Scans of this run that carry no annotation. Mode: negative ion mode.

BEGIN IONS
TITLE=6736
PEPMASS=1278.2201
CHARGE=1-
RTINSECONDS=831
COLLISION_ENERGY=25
142.024 4
175.813 1
223.808 1
261.876 1
281.017 1
301.233 4
510.332 1
598.598 2
642.598 2
659.379 1
660.614 7
917.647 1
1260.215 2
1278.223 100
END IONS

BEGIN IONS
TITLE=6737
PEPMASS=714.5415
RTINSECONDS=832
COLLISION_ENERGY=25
78.918 100
197.244 2
228.191 3
255.233 5
279.232 15
301.223 3
411.403 4
423.405 2
557.134 2
579.638 2
620.660 2
668.647 28
END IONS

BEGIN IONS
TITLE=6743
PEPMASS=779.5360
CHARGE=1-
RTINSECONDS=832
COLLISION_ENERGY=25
87.924 9
99.924 10
103.919 37
115.919 16
123.945 9
143.033 10
144.923 11
159.933 9
301.235 20
495.303 17
513.308 10
527.295 10
717.538 11
719.529 27
733.531 49
734.539 13
761.499 13
779.534 100
END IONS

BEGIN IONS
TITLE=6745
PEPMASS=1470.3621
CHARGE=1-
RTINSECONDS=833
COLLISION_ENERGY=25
87.999 7
91.021 58
149.008 41
165.040 79
223.028 100
224.027 20
225.025 11
239.059 25
252.941 8
301.224 41
470.670 10
497.839 8
1155.533 9
END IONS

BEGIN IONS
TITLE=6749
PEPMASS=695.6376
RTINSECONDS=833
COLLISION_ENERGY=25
84.985 4
85.321 4
103.262 5
206.425 4
263.736 4
316.635 5
649.634 100
END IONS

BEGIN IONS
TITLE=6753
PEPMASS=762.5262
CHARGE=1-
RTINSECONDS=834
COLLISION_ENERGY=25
110.956 2
112.985 6
126.904 100
126.934 2
127.039 2
140.011 2
144.915 2
145.049 2
196.039 2
229.195 2
255.233 21
283.243 12
301.232 5
327.233 33
336.267 2
452.277 7
680.018 2
END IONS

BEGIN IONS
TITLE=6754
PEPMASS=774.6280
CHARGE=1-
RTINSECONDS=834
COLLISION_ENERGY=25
96.959 17
112.984 22
139.006 100
228.975 8
301.229 6
END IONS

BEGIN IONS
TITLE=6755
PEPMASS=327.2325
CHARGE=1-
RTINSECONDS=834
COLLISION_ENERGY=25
75.007 56
110.947 32
129.970 23
265.271 23
283.243 100
END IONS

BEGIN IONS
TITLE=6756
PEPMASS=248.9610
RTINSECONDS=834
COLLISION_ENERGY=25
112.985 100
154.973 8
END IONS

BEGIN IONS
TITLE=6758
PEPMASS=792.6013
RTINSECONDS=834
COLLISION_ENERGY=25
98.938 15
112.985 11
113.925 100
114.848 6
156.980 73
157.050 10
248.961 6
279.235 7
301.206 10
329.250 9
556.077 6
630.892 7
END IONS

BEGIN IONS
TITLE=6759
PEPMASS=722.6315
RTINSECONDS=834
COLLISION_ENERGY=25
87.008 100
155.911 5
231.005 5
301.205 7
301.242 7
303.233 10
END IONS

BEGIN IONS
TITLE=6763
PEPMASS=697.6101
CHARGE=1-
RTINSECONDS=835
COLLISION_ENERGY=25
301.211 100
402.370 65
631.076 59
END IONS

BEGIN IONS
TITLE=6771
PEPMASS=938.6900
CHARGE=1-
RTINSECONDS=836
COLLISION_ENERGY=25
112.985 100
144.906 8
162.917 8
185.215 8
277.012 8
305.318 8
564.462 8
END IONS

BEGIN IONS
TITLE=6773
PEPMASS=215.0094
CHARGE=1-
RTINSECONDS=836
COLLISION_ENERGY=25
214.961 1
215.009 100
215.048 1
215.058 1
215.128 1
END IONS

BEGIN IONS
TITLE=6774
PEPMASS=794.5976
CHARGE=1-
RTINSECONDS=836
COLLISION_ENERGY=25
99.925 3
100.933 8
115.920 100
116.927 3
132.922 1
158.975 79
160.892 1
303.233 1
779.596 2
END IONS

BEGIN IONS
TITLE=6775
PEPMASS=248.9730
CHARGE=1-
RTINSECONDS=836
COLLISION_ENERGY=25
112.985 6
154.973 1
248.973 100
END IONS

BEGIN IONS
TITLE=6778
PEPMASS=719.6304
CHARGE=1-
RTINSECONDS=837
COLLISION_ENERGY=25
83.024 24
84.008 100
85.959 7
206.887 7
265.766 9
267.727 7
301.214 25
389.994 7
634.616 57
685.828 8
END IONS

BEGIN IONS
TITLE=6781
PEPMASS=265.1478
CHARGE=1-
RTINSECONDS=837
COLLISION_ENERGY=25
96.959 5
265.148 100
END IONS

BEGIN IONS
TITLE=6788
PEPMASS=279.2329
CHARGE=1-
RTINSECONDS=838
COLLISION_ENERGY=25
279.127 4
279.161 7
279.204 2
279.233 100
END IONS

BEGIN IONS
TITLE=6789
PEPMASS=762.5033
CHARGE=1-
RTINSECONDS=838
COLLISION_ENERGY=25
112.874 3
112.985 23
126.904 100
255.233 47
283.242 25
301.207 6
301.244 8
327.233 62
413.078 4
452.279 10
537.340 4
556.220 4
762.505 34
END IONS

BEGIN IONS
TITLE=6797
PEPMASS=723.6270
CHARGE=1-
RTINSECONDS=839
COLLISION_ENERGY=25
80.042 8
87.007 35
88.003 11
115.920 53
152.995 11
203.864 7
283.263 17
303.233 13
334.359 10
383.187 22
419.256 8
439.215 100
526.320 8
687.792 9
END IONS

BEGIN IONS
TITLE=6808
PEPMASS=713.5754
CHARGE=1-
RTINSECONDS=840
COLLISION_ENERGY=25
175.014 7
176.073 6
271.092 5
283.264 100
301.204 16
368.363 9
448.927 7
596.086 7
667.644 80
END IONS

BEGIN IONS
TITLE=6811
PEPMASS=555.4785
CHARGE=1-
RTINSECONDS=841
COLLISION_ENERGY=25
110.947 2
237.014 2
259.209 1
312.372 2
549.662 2
555.478 100
END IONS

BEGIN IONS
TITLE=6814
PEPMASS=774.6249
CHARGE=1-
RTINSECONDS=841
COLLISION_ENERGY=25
112.985 100
139.006 90
227.179 17
301.213 65
301.250 32
416.194 21
423.452 17
601.739 20
732.532 19
749.016 17
END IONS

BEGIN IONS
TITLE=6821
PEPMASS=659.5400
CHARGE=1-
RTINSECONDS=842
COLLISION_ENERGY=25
133.929 43
139.179 43
158.828 42
197.047 40
203.179 46
279.757 47
301.203 100
301.244 62
332.833 45
END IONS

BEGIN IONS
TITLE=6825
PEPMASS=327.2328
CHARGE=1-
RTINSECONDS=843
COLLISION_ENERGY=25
75.007 29
83.105 24
146.938 59
190.929 43
229.195 25
283.242 100
301.218 83
END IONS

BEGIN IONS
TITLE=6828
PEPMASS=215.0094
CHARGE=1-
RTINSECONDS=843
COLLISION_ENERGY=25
214.960 1
214.971 1
215.009 100
215.048 1
215.057 1
215.128 1
END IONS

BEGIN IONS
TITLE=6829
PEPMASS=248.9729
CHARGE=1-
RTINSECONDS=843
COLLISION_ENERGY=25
112.985 12
154.973 4
248.973 100
END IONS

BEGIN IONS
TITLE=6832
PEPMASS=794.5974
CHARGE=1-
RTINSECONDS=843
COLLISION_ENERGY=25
100.933 8
112.985 5
115.920 100
116.927 5
158.975 77
197.247 5
225.093 5
278.748 5
283.264 6
301.207 12
303.232 9
540.859 4
779.597 11
794.589 7
END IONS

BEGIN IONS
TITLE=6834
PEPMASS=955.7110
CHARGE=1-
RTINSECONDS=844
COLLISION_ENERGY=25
89.912 6
112.985 100
281.248 10
282.256 7
301.225 18
583.394 5
618.834 5
743.417 5
827.699 22
902.383 5
END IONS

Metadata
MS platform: Thermo Q Exactive Plus Orbitrap
Study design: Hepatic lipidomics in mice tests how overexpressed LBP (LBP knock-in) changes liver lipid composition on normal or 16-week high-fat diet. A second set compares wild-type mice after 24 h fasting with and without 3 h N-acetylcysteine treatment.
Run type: pooled QC
Method: negative mode, reversed phase C18
Sample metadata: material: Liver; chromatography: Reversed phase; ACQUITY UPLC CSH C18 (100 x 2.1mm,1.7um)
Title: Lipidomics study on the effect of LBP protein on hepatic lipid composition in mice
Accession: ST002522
